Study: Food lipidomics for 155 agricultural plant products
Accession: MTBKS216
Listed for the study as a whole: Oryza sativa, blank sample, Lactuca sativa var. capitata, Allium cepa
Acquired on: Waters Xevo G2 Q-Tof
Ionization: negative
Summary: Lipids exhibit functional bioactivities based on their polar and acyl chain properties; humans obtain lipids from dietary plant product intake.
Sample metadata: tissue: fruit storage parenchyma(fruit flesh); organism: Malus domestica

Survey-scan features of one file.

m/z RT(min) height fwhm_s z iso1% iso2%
219.845 0.05 1.8e3 4 - - -
221.842 0.05 7.3e2 6 - - -
257.813 0.09 4.8e2 1 - - -
197.806 0.12 7.8e2 6 - - -
109.039 0.15 5.2e2 3 - - -
199.807 0.21 5.6e2 2 - - -
377.087 0.22 8.3e3 5 - - -
719.210 0.22 1.2e3 5 - - -
206.974 0.22 8.0e2 2 - - -
404.106 0.23 8.8e3 5 - - -
683.226 0.23 6.9e3 7 1 28 -
158.974 0.23 8.2e2 8 - - -
341.109 0.27 9.5e4 7 1 16 -
181.071 0.27 3.6e4 7 - - -
289.072 0.27 1.7e4 6 - - -
179.056 0.27 1.7e4 7 - - -
113.024 0.27 1.2e4 7 - - -
387.115 0.27 8.1e3 7 - - -
101.024 0.27 7.4e3 7 - - -
577.137 0.27 3.4e3 8 - - -
131.036 0.27 2.5e3 7 - - -
100.933 0.27 2.0e3 8 - - -
119.034 0.27 1.9e3 8 - - -
125.025 0.27 1.2e3 8 - - -
353.088 0.30 6.5e4 7 1 18 -
351.073 0.30 4.1e4 6 - - -
191.056 0.30 3.7e4 7 1 10 -
339.098 0.30 7.5e2 7 - - -
178.842 0.34 2.1e3 11 - - -
176.843 0.34 1.7e3 11 - - -
180.839 0.34 1.4e3 9 - - -
694.199 0.34 5.3e2 6 - - -
115.004 0.36 3.7e3 6 - - -
180.844 0.38 6.4e2 9 - - -
245.095 0.40 7.7e2 4 - - -
180.924 0.40 6.4e2 1 - - -
146.939 0.40 9.9e2 2 - - -
102.949 0.40 6.1e2 2 - - -
134.867 0.40 5.1e2 2 - - -
182.921 0.41 5.7e2 2 - - -
